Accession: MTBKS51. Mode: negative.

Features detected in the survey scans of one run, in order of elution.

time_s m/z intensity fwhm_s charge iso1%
866 741.469 6.0e1 5 - -
866 102.932 1.1e1 4 - -
867 134.897 2.7e1 7 - -
867 817.513 2.0e1 4 - -
867 465.332 2.5e1 5 - -
868 686.495 2.7e1 5 - -
868 145.931 1.2e1 8 - -
869 276.799 9.5e0 6 - -
870 114.939 3.1e1 13 - -
870 216.857 2.7e1 7 - -
870 272.799 1.7e1 13 - -
870 113.928 1.6e1 4 - -
870 637.169 1.0e1 3 - -
871 112.989 2.4e1 15 - -
871 173.874 5.9e0 5 - -
871 698.497 1.3e1 3 - -
871 653.277 1.1e1 4 - -
871 213.871 6.1e0 5 - -
872 485.288 3.7e1 7 - -
872 742.489 2.5e1 8 - -
872 817.521 1.8e1 3 - -
872 102.933 1.4e1 7 - -
872 709.473 2.1e1 4 - -
872 136.896 1.3e1 5 - -
872 128.938 9.4e0 4 - -
873 144.928 5.8e1 15 - -
873 227.209 6.0e0 3 - -
874 144.925 5.6e1 4 - -
874 101.935 2.5e1 9 - -
874 789.480 1.0e1 4 - -
874 675.393 8.5e0 5 - -
875 653.401 1.4e1 3 - -
875 142.945 1.0e1 3 - -
875 708.479 5.1e1 7 - -
876 685.488 6.4e1 15 - -
876 637.152 1.3e1 5 - -
876 1106.838 1.1e1 5 - -
876 655.428 3.9e1 6 - -
876 325.194 2.7e1 4 - -
876 657.422 1.6e1 5 - -
877 144.928 5.4e1 3 - -
877 817.509 1.7e1 3 - -
878 174.866 2.5e1 5 - -
878 451.343 2.2e1 3 - -
878 1105.858 1.2e1 5 - -
879 325.184 2.2e1 5 - -
879 300.882 1.2e1 3 - -
880 409.249 3.0e1 3 - -
880 697.520 2.3e1 4 - -
880 201.864 1.3e1 3 - -
881 102.939 3.2e1 10 - -
881 112.989 2.4e1 2 - -
881 126.931 6.1e0 5 - -
881 708.486 5.8e1 3 - -
881 176.864 1.5e1 8 - -
881 142.935 7.1e0 3 - -
881 572.414 7.1e0 4 - -
882 713.193 1.5e1 5 - -
882 741.485 5.3e1 15 - -
883 792.461 5.1e0 4 - -
883 199.859 5.2e1 16 - -
883 274.792 1.9e1 4 - -
883 146.928 1.3e1 5 - -
883 128.934 7.5e0 6 - -
884 485.302 3.6e1 5 - -
884 174.869 2.8e1 3 - -
884 201.858 1.9e1 4 - -
884 709.458 1.8e1 3 - -
884 599.352 1.1e1 6 - -
884 145.933 8.1e0 5 - -
885 125.930 4.1e1 3 - -
885 857.423 7.1e0 6 - -
886 118.936 1.3e1 4 - -
886 742.478 3.1e1 7 - -
886 325.191 2.9e1 5 - -
886 465.346 2.4e1 3 - -
886 145.929 1.5e1 10 - -
887 683.490 2.0e1 6 - -
887 102.936 1.8e1 8 - -
887 137.011 1.5e1 6 - -
887 714.200 9.3e0 5 - -
887 451.333 3.6e1 5 - -
887 686.495 3.1e1 15 - -
888 183.864 1.0e1 5 - -
888 859.456 9.2e0 4 - -
888 687.467 9.1e0 4 - -
889 485.286 4.7e1 6 - -
889 818.528 1.5e1 6 - -
889 200.861 5.0e1 18 - -
889 742.490 3.6e1 5 - -
889 189.858 1.1e1 4 - -
890 681.431 1.5e1 5 - -
890 136.893 1.3e1 6 - -
891 134.898 2.7e1 21 - -
891 572.437 1.1e1 5 - -
892 184.866 2.1e1 5 - -
895 686.508 3.4e1 6 - -
895 839.461 1.1e1 5 - -
895 708.478 6.1e1 6 - -
895 451.336 3.6e1 5 - -
895 154.943 1.2e1 4 - -
896 293.186 1.3e1 6 - -
896 174.868 3.4e1 15 - -
896 1105.869 1.7e1 4 - -
897 395.273 1.0e1 5 - -
897 675.393 8.5e0 6 - -
898 741.473 6.1e1 8 - -
898 633.348 1.7e1 3 - -
898 175.864 1.4e1 3 - -
899 686.494 3.3e1 3 - -
899 325.191 3.0e1 3 - -
899 465.354 2.8e1 7 - -
899 172.869 1.5e1 12 - -
899 190.864 1.1e1 5 - -
899 299.787 1.3e1 4 - -
900 189.857 2.0e1 2 - -
900 374.717 1.6e1 4 - -
900 145.929 1.5e1 4 - -
900 829.477 1.2e1 5 - -
901 1119.884 2.2e1 6 - -
901 201.861 2.0e1 13 - -
901 134.900 3.1e1 9 - -
903 805.616 1.8e1 4 - -
903 485.291 4.2e1 3 - -
903 669.526 2.5e1 4 - -
904 741.485 6.2e1 9 - -
904 451.341 4.3e1 4 - -
904 1106.868 2.3e1 10 - -
904 136.897 1.3e1 3 - -
904 686.503 3.3e1 4 - -
904 683.484 2.1e1 5 - -
905 125.932 5.1e1 29 - -
905 174.870 4.5e1 9 - -
905 706.474 4.1e1 6 - -
905 709.482 3.0e1 9 - -
905 134.897 2.5e1 13 - -
905 620.275 1.8e1 5 - -
905 979.763 1.3e1 4 - -
906 274.794 2.9e1 3 - -
906 465.340 3.6e1 9 - -
906 112.989 3.6e1 18 - -
906 713.200 2.3e1 5 - -
906 775.542 9.8e0 3 - -
907 925.244 2.1e1 8 - -
907 141.934 1.0e1 4 - -
908 125.934 4.6e1 6 - -
908 706.465 4.0e1 16 - -
908 374.716 2.2e1 4 - -
908 145.927 2.1e1 5 - -
908 712.494 1.8e1 4 - -
908 136.894 1.6e1 5 - -
908 325.190 3.1e1 9 - -
908 214.865 1.2e1 4 - -
909 816.516 5.3e1 6 - -
911 697.514 2.6e1 5 - -
911 572.448 1.4e1 7 - -
911 635.375 1.4e1 5 - -
911 113.930 4.8e1 23 - -
911 686.502 4.5e1 6 - -
911 742.493 3.3e1 6 - -
911 925.254 2.3e1 7 - -
912 451.344 3.4e1 4 - -
912 465.353 2.9e1 4 - -
912 374.720 2.0e1 3 - -
912 136.899 1.5e1 3 - -
912 763.613 1.4e1 4 - -
912 183.863 1.3e1 5 - -
912 126.933 9.1e0 6 - -
912 146.936 8.1e0 3 - -
913 437.344 1.6e1 3 - -
913 118.933 3.6e1 20 - -
913 145.926 2.0e1 5 - -
913 141.929 9.9e0 3 - -
913 466.353 9.1e0 4 - -
914 216.858 5.7e1 13 - -
914 712.515 2.1e1 3 - -
914 683.512 2.1e1 5 - -
914 697.494 3.5e1 12 - -
915 1106.870 2.6e1 4 - -
915 197.858 1.6e1 5 - -
915 926.243 1.2e1 3 - -
916 112.990 3.9e1 9 - -
916 925.226 2.6e1 6 - -
916 741.487 6.2e1 10 - -
916 184.868 2.5e1 7 - -
917 114.938 5.3e1 62 - -
917 669.506 3.7e1 5 - -
918 1119.876 3.4e1 7 - -
918 670.515 2.8e1 5 - -
918 299.782 2.6e1 4 - -
919 686.491 4.4e1 12 - -
919 742.483 3.8e1 4 - -
919 699.504 1.4e1 5 - -
919 451.335 4.7e1 9 - -
919 817.493 3.1e1 8 - -
919 290.791 2.4e1 8 - -
920 274.794 4.2e1 9 - -
920 1106.888 3.4e1 4 - -
920 134.899 2.9e1 14 - -
920 374.720 2.8e1 7 - -
